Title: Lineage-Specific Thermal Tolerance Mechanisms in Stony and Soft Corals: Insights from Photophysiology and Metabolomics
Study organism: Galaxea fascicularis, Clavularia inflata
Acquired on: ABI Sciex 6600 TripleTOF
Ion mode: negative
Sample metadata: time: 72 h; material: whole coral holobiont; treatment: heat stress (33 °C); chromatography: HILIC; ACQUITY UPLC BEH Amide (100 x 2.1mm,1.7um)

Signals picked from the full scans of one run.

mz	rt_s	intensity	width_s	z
511.347	28	3.8e6	3	-
410.164	28	3.3e6	3	-
428.175	28	2.7e6	2	-
525.326	28	2.2e6	3	-
141.021	28	2.0e6	5	-
260.068	28	1.8e6	3	-
626.483	28	1.4e6	4	-
642.478	29	7.2e6	3	-
433.299	29	4.6e6	3	-
162.056	29	3.4e6	3	-
389.270	29	3.4e6	5	-
262.072	29	2.0e6	3	-
129.970	29	1.4e6	4	-
90.035	29	1.2e6	3	-
124.999	29	8.8e5	3	-
586.452	30	9.7e6	4	1
481.900	30	6.0e6	4	1
480.902	30	4.4e6	3	-
136.040	30	4.4e6	3	-
202.062	30	3.7e6	3	-
522.217	30	3.1e6	3	-
198.006	30	3.0e6	8	-
495.279	30	2.9e6	5	-
345.977	30	2.8e6	3	-
563.399	30	2.4e6	4	-
369.210	30	2.0e6	4	-
115.030	30	1.9e6	5	-
327.233	30	9.1e6	3	-
317.143	30	8.3e6	3	-
504.895	30	4.9e6	5	1
159.971	30	4.2e6	3	-
442.191	30	4.1e6	3	-
82.961	30	3.7e6	4	-
293.114	30	2.5e6	3	-
275.202	31	8.4e6	3	-
110.036	31	7.7e6	5	-
84.951	31	5.5e6	5	-
612.467	31	5.1e6	2	-
82.030	31	4.2e6	9	-
96.009	31	4.0e6	5	-
